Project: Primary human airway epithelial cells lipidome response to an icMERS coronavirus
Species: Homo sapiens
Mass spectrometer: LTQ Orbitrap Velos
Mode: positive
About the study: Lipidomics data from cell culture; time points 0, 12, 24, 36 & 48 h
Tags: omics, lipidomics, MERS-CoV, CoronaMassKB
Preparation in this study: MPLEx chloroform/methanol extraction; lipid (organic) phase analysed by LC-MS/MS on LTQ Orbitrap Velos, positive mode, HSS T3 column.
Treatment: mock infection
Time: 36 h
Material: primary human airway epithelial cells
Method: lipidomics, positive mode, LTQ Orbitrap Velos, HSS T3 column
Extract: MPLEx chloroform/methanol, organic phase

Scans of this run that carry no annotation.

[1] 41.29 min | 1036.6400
{"masses": [874.6619, 875.6730], "heights": [10000, 5130]}

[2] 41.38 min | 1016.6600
{"masses": [511.7441, 528.7561, 529.6874, 530.6482, 609.2452, 673.5005, 674.5468, 691.6489, 692.9380, 694.4039, 849.8081, 852.8440, 854.6542, 857.8616, 914.6338, 950.0719, 956.6659, 977.1073, 985.5614, 986.6627, 998.6919, 1008.0167], "heights": [1466, 6064, 6318, 2739, 1038, 1194, 1320, 3276, 2358, 1296, 1045, 1847, 10000, 1957, 2399, 1165, 1672, 2527, 1273, 1471, 3469, 1737]}

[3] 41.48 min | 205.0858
{"masses": [85.1092, 90.1185, 99.0821, 102.0966, 104.0741, 119.0533, 121.1271, 130.1477, 134.0958, 135.1273, 142.0690, 145.0022, 145.9850, 148.0873, 149.0983, 162.1383, 163.0738, 164.0602, 187.1065, 188.1725], "heights": [925, 486, 1295, 818, 669, 454, 3142, 1033, 663, 1755, 519, 1201, 1042, 4705, 8164, 735, 10000, 3789, 8916, 1498]}

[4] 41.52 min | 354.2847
{"masses": [103.0227, 118.1607, 119.0782, 175.0070, 267.0128, 270.1633, 284.2476, 294.1628, 295.2084, 298.1908, 312.2400, 326.3436, 335.2108, 336.4081, 337.2293], "heights": [10000, 280, 106, 5986, 129, 139, 113, 191, 146, 245, 119, 372, 131, 1340, 3545]}

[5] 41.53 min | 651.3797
{"masses": [184.0730, 185.0766, 483.1926, 511.2243, 539.2547, 595.3170, 651.3793], "heights": [430, 101, 1092, 228, 10000, 5112, 1086]}

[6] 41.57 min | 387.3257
{"masses": [127.1366, 173.2257, 177.1276, 187.1598, 201.0952, 202.0771, 203.1830, 219.1352, 225.0185, 229.2220, 231.2327, 233.2272, 247.2310, 255.2120, 301.9357, 327.2186, 329.2233, 331.1553, 341.3595, 357.1616, 369.3628, 370.4342], "heights": [133, 720, 139, 117, 10000, 174, 142, 1141, 109, 118, 116, 176, 127, 160, 208, 181, 157, 490, 321, 147, 1715, 511]}

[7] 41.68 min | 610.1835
{"masses": [91.0575, 149.0446, 167.0551, 221.0839, 225.0419, 239.0945, 266.9978, 268.9778, 281.0504, 283.0304, 285.0090, 299.0611, 326.9625, 339.0374, 341.0168, 344.9754, 355.0693, 359.0277, 373.0729, 400.9842, 415.0361, 418.9944], "heights": [158, 4529, 1550, 5239, 739, 2898, 517, 488, 2693, 139, 10000, 4873, 205, 242, 173, 1624, 9751, 332, 175, 1896, 729, 1835]}

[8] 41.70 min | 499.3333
{"masses": [387.2077, 443.2701, 499.3325], "heights": [1283, 10000, 1532]}

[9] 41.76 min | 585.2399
{"masses": [211.1704, 339.9626, 371.2363, 385.0144, 445.3698, 500.2843, 525.1750, 527.5809, 566.5760, 567.6116, 568.2335], "heights": [2778, 1652, 115, 128, 116, 106, 131, 106, 680, 2426, 10000]}

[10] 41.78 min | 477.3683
{"masses": [336.3622, 351.3119, 353.2841, 357.1422, 377.3562, 392.0659, 393.0163, 401.4860, 415.3875, 417.3553, 419.2426, 422.4516, 431.4490, 432.9362, 434.0017, 435.3802, 439.1745, 441.4042, 442.3044, 459.4188, 460.3488, 469.2630], "heights": [413, 559, 387, 826, 515, 931, 1218, 531, 380, 431, 1746, 418, 406, 496, 568, 943, 389, 536, 394, 10000, 5903, 727]}

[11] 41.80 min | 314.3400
{"masses": [194.8716, 205.2035, 206.0596, 228.8249, 232.0058, 240.2019, 253.1305, 254.1194, 256.8591, 270.1332, 271.2497, 272.1671, 288.1041, 297.1461, 297.7526], "heights": [2628, 3540, 2768, 1846, 2081, 3779, 3147, 7452, 1597, 1853, 2650, 5097, 1897, 10000, 1652]}

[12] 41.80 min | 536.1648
{"masses": [149.0446, 167.0552, 221.0841, 223.0633, 225.0422, 239.0947, 252.2675, 264.2682, 281.0507, 282.2783, 283.0305, 297.0820, 299.0613, 326.9645, 341.0170, 344.9759, 355.0694, 359.0280, 415.0359, 417.8561, 476.8680, 503.1064], "heights": [4978, 1752, 1026, 1070, 357, 648, 182, 765, 5791, 243, 135, 142, 10000, 323, 799, 2109, 190, 1576, 4375, 118, 134, 260]}
